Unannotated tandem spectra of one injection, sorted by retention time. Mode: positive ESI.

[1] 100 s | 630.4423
strong (>30%): 630.4371 175.0850 116.8800
medium (5-30%): 130.9070 613.3981 433.9120 247.2170 426.2261 343.2250 101.0000 189.0600 595.5131 220.9061 497.1490 226.8180 605.0920 243.7280 236.1930 465.2390 271.8280 224.0750 142.9950 403.6730
weak (<5%): 417.1570 372.2260

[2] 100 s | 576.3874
strong (>30%): 193.0170 559.4330 533.1890
medium (5-30%): 325.0630 408.3590 385.1890 340.9801 508.9011 508.0360 558.8240 530.1870 367.2831 558.2921 447.3520 461.1801
weak (<5%): 444.2600 440.1360 489.3670 541.3430 560.1260 567.9941

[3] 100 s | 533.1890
strong (>30%): 149.0420
medium (5-30%): 193.1020

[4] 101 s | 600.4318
strong (>30%): 101.0860
medium (5-30%): 583.5910 130.9820 252.8781 132.9720
weak (<5%): 523.5220 344.0221 582.2460 260.2650 349.6690

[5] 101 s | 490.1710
strong (>30%): 473.1750
medium (5-30%): 385.0760 429.1080 250.1210
weak (<5%): 430.1891 194.0280

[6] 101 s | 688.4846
strong (>30%): 671.4760
medium (5-30%): 567.3400 653.5190 670.3760 247.2441 431.0250 371.8771 635.4080 497.1330 503.3800 407.2241
weak (<5%): 432.0831 574.7051 274.1410 463.2081 672.1110 620.7540 583.1950 474.0540 649.5190

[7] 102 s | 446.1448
strong (>30%): 429.1310
medium (5-30%): 385.0511

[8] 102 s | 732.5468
strong (>30%): 117.1600 175.0130 233.0930 715.4610
medium (5-30%): 597.1620 281.0800 87.0970 184.1961 115.0560 714.7270 463.3400 225.0350 351.9560 611.3310 635.9280 483.2920 697.4840 156.0951 291.2770 425.5190 132.9960 538.1050 183.0070

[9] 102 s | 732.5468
strong (>30%): 715.4551
medium (5-30%): 611.4061 291.2020 697.4470 349.2600 715.7690 714.4030 716.2291 686.8020 714.9360 425.3650 407.1300
weak (<5%): 375.4490 686.2191 541.6060 233.0240 596.5881 599.7900 696.4781 523.3370

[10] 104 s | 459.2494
strong (>30%): 119.0461 415.3391
medium (5-30%): 135.0210 281.1430 147.0051 416.2310 443.3031

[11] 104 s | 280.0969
strong (>30%): 163.0560 101.0540 105.0400
medium (5-30%): 135.1800 221.1520 112.9761 149.0220 111.0431 147.0560 174.9880 189.0690 161.0520
weak (<5%): 119.1271 107.0091 264.2211 94.9831

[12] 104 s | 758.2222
strong (>30%): 299.0681 429.1671 503.0930 281.3240 184.1870 415.0591 280.9660
medium (5-30%): 221.0260 358.9780 224.9771 355.0020 344.9730 239.0051 355.3280 167.1691 258.0040 685.9481 340.9380 374.9750 416.3800 286.2020 174.9530 461.1910 127.9010 740.5020 374.2490 149.0690 443.4180

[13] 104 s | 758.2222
strong (>30%): 281.0811 503.0740
medium (5-30%): 341.0180 415.0461 428.9980 621.9150 690.0781 317.2111 429.3390 354.9950 749.2660 727.5220 564.3690 617.4991 711.5280 604.3210 563.5160 723.3390 678.4480 712.6540
weak (<5%): 724.2310 691.1830 520.5720 326.8750 684.6660 287.2430 712.1350

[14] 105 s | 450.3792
strong (>30%): 212.2301 300.3600 432.4060
medium (5-30%): 388.4060 344.4090 433.2370 213.1390 156.2051

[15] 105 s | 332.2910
strong (>30%): 149.0880
medium (5-30%): 228.1310 254.1710 270.0960 99.0081 199.1110 297.2470 229.2291 139.1420
weak (<5%): 255.1620

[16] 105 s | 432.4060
strong (>30%): 73.0870 212.1260 406.0500 345.2991 282.2200 150.1550 302.2020 277.9170 415.3280 264.9780 105.0341 359.1900 398.1021 85.9641 315.9930 185.0650 160.9810 397.4020 261.1220
medium (5-30%): 238.7270 81.0210 264.3320 344.6950 133.1011 192.9680 268.1730 89.0560 390.1150

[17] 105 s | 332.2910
strong (>30%): 272.2501 315.0970 314.3440
medium (5-30%): 254.0730 255.1570 226.2351

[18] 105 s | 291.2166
strong (>30%): 59.0100 157.0090 115.0870 250.1310
medium (5-30%): 99.0580 255.2080 215.1400 171.0090 101.0670 81.1120 273.1861 174.9541 232.7460 117.1320 219.0740 88.9820 227.2480 172.1370
weak (<5%): 84.9860 193.0850 199.1710 205.1480

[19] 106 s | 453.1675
strong (>30%): 435.3800 409.4320 436.2860
medium (5-30%): 210.1790 384.7060 407.2400 417.4230 406.7980 363.7480 435.0130 418.3251 227.1710 390.3690 385.8021
weak (<5%): 385.1190 212.2531 240.1120

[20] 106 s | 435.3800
strong (>30%): 89.0570 372.2030 133.1680 417.2881 209.2000
medium (5-30%): 210.2650 373.2410 105.0710 83.0090 426.3220 147.1020 69.0010 421.2310 265.9561 110.9841 373.7540 283.1290 338.1080 219.0450 374.0941 144.9160 238.9061 81.1060 149.1060 176.0740 141.9820 245.3080 365.3420

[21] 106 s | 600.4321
strong (>30%): 101.0951
medium (5-30%): 133.1140 88.9740 303.2910 282.0280 373.3600
weak (<5%): 469.0251 412.6920 159.1020 583.3791

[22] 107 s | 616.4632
strong (>30%): 175.0860 117.0350 233.1680 599.3660
medium (5-30%): 133.0230 115.0500 581.0240 455.1460 349.2290 269.8840 251.0710 465.0450 387.1690 483.5810 225.0150 248.9111 291.3170 555.1260 525.7490 131.0241 271.3220 366.9400 383.2100 350.8231 414.8241 384.3800

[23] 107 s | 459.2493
strong (>30%): 119.1021 135.0750
medium (5-30%): 415.2591 281.0430

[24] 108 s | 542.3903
strong (>30%): 101.0691
medium (5-30%): 159.1790 525.4090 496.4301 310.3260 200.1750 171.1650 507.4680
weak (<5%): 233.1551 211.1450 175.1090

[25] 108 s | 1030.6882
strong (>30%): 1013.6940 606.4050 172.9730
medium (5-30%): 291.2640 211.1730 898.5760 395.7220 176.9530 756.0350 421.1980

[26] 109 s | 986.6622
strong (>30%): 132.9680 969.6561 821.9241 247.1580 291.0640
medium (5-30%): 166.9510 871.6401 131.0390 724.1440 175.1910 796.9330 335.1710 317.2710 120.9680 513.4590 177.0610 286.2921 793.3100 652.1870 617.3340 668.1350 282.9070 645.6620 309.1460 786.8381 422.8231 267.8800 342.9400

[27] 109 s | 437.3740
strong (>30%): 402.3790 385.4030 384.4060 420.4200 403.2820
medium (5-30%): 367.3170 419.3830 210.1080 276.2071 227.2180 357.1520 145.0001 231.1390 95.0310 384.9660 123.0901
weak (<5%): 339.8321 245.0941

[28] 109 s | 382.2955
strong (>30%): 347.2660 329.2220 171.1051 346.2570
medium (5-30%): 365.2370 319.2470 311.2470 364.3191 328.1891 301.1451 249.0640 199.0580 109.1270 303.2620 248.2320 277.1091 121.1001 173.1351 287.1740 217.0530 320.3430 166.9270 193.1881
weak (<5%): 348.0680 161.0130 195.1041 305.3000 231.2700

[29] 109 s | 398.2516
strong (>30%): 250.3011 264.2331 266.1400 292.1950 381.2180 249.9630 357.2350 380.1740
medium (5-30%): 80.9170 155.1140 220.0130 183.0910 255.0400 261.0550 239.1741 345.4221 151.0040 248.2030 90.9710 327.0050 324.8870 313.7360 135.0540 355.2070 251.0720 95.0270 164.8080 92.9070

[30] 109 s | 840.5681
strong (>30%): 133.1100 184.1180 220.9190 823.5550
medium (5-30%): 806.6161 233.1070 164.9040 131.1141 798.9190 327.1950 510.9200 748.0231 726.9380 246.9031 117.0020 239.1110 159.1651 822.5450 451.0840 819.4590 567.1690 671.5320 250.0210 501.2261 603.5090 188.9010 121.1280 820.9470

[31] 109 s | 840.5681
strong (>30%): 823.5291
medium (5-30%): 806.5740 822.5891 807.0640
weak (<5%): 772.5970 671.2630 737.2970 277.1570

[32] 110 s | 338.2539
strong (>30%): 171.2061 278.1601
medium (5-30%): 321.2141 170.8930
weak (<5%): 135.0620

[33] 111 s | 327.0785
strong (>30%): 233.0170 214.9780 250.9680 229.0661 228.0871 309.2460
medium (5-30%): 153.0480 152.0710 171.1021 310.2000 291.1281 133.0780 234.0130
weak (<5%): 267.2780 271.0950

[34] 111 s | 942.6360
strong (>30%): 133.0510 925.6420 176.9361 245.2670
medium (5-30%): 291.1810 431.0430 273.0000 443.3011 926.6830 174.9520 749.5980 316.9671 694.8750 564.5590 307.3400 130.9820 322.9570 926.1460 581.0780 645.4070 453.0830 244.0110

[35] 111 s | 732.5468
strong (>30%): 715.4930
medium (5-30%): 407.2580 611.5671 349.2000 611.1870 697.6060 425.0410 233.1300 291.2390 507.1960 657.5390 686.6771 664.9620 721.2090
weak (<5%): 483.2680 547.4370 714.8730 672.5410 723.7950 681.0020 465.3640 716.7810

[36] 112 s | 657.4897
strong (>30%): 101.0940 641.5460 491.2381
medium (5-30%): 117.0491 447.2330 133.1050 492.2120 291.1460 227.1460 340.9300 251.1820 409.8570 522.3400 504.2710 158.9960 490.3970 259.1370 371.0800
weak (<5%): 579.5040 286.2990 133.8810

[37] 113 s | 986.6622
strong (>30%): 969.7100 133.0700 247.2421
medium (5-30%): 291.1190 177.1341 969.3911 221.1671 925.7520 309.2031 335.2071 943.3100 837.5960 174.9950 333.2670 843.3700 675.0081 304.3080 273.3030 599.4510 971.1020 265.1450 307.2720 219.2540 289.1310 556.0941 146.8941 193.2110 510.9860

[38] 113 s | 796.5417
strong (>30%): 779.6840 89.0410 132.9920 219.0150 149.0000 277.1560 165.2141 177.0461 86.8730 434.7900 131.0800 259.0510 779.2470 682.8411
medium (5-30%): 215.1430 122.9430 309.0110 303.0620 794.9460 233.0990 297.0760 116.9830 234.9450 529.1340 146.9111

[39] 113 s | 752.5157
strong (>30%): 735.4670 277.2061 132.9860 89.0570 175.0770
medium (5-30%): 321.2620 164.9470 303.2750 315.1310 221.2320 238.8770 295.0881 233.1410 623.2780 167.0140 279.2241 168.0301 455.2440 177.0510 353.3140 122.9680 338.2810 305.2390 286.3180

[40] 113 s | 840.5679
strong (>30%): 163.1090 221.1891 703.5410 291.0421 184.0601 823.6990 749.3240 177.0060 763.5970 404.8891 559.4390 133.0401 600.2720 572.5060 233.2301 477.4080 194.8520 461.0840 613.7480 286.2740 167.1870 305.0680 651.2740 576.7960 321.3011 283.2331 662.1500 121.1590

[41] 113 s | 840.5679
strong (>30%): 823.6210
medium (5-30%): 806.7380 277.1730 779.5991 822.5301 824.9930 806.3800 671.5340 697.5940
weak (<5%): 722.3860 514.9120 805.6240 704.1060 589.0850

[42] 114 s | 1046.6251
strong (>30%): 237.1881 291.2460 281.2540 192.9330 121.0020 638.8440 235.1880 369.0950
medium (5-30%): 367.2050 425.1020 374.9470 589.1790 248.2160 844.5280 877.2130 246.9310

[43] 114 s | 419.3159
strong (>30%): 149.1330 85.0510 148.8110 70.9840
medium (5-30%): 258.1660 137.0570 363.3060 181.8921 161.9770 350.3650 283.0770 293.0670 327.2381 127.0850 267.1560 133.0240 384.2980 165.1930 181.1641 259.2740 152.1950 168.0840 277.9370

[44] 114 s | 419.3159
strong (>30%): 402.3950 275.2120 293.1850
medium (5-30%): 384.3441 401.0040 148.9830 401.4431 351.0630 385.1871 350.7130 361.1831 127.1120 327.2760 411.2380 378.0980 289.2800 285.2410 284.8940 294.3040 359.2290 321.2000 373.0050
weak (<5%): 343.3610 290.9501 265.1500

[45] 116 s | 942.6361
strong (>30%): 291.2550 133.1300 247.1351 925.5681
medium (5-30%): 177.1401 289.3210 255.1030 211.0831 265.2740 117.0870 273.2270 135.0270 191.0230 146.9800 317.0470 193.0610 292.2020 148.9950 131.0200 163.0351 455.4750 176.8350 881.6440 335.2280 925.8780 159.0500
weak (<5%): 191.9041 120.9330

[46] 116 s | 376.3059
strong (>30%): 135.1351 151.0840 191.1800 171.0100 121.1150
medium (5-30%): 95.0760 133.1051 149.1930 209.0690 108.8910 89.0250 262.1371 107.0040 100.0430 332.2381 358.1750 99.0610 216.9220 341.1270 200.9340 322.0960 311.3350 327.2910 102.0371 289.1400 223.1230 360.1350 88.0160

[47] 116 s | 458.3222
strong (>30%): 71.0400 88.9720 85.0900 133.0461 121.1120 177.2050 386.7860 165.1010
medium (5-30%): 291.2580 247.2050 221.1730 175.0540 87.0711 209.0960 449.8521 243.1460 292.2270 199.1990 131.1130 251.8781 378.2421 387.1070 264.9990 309.2900 149.0941 415.2370 147.1640 299.2151

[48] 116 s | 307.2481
strong (>30%): 58.9450
medium (5-30%): 173.0750 115.0981 85.0100

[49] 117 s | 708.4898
strong (>30%): 691.4980 133.1640 277.1850 89.0230 177.0791 233.1701 365.1641
medium (5-30%): 366.2060 131.1080 86.9910 321.1890 175.1200 209.0510 691.9270 221.1390 147.0350 191.0340 458.6810 167.2181 275.2681 235.0250 647.5330 218.8831 184.0171 302.8150 121.0030
weak (<5%): 259.0750 149.0760

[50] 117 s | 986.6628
strong (>30%): 133.0360 291.2970 177.2231 247.1661 969.6390
medium (5-30%): 175.0270 218.9281 163.0851 317.1150 193.1290 335.2531 970.0060 617.1671 705.4540 297.1990 413.2060 235.1220 330.3800 119.0221 145.0530 323.3980 775.4960 115.0460 536.4880 428.7130 289.1370 336.9561 397.3200

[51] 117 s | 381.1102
strong (>30%): 364.1790 363.0750
medium (5-30%): 337.0280 244.8220 321.2470 170.9970 275.2771 346.2860 362.3790 172.9870 272.2100 287.8650 336.0690 313.1110 289.2350 295.9480 293.2880 349.1381 181.2210 209.0320 334.8900 378.3101 221.0980 245.3011 277.0580 175.1200 288.1730 367.2690

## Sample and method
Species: Komagataella phaffii
Acquired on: Orbitrap ID-X
Sample: material: yeast cells; method: reverse phase, positive mode, MSn (MS3) on Orbitrap ID-X
Title: Komagataella phaffii lipids RP IDX
Keywords: yeast, RP, lipids
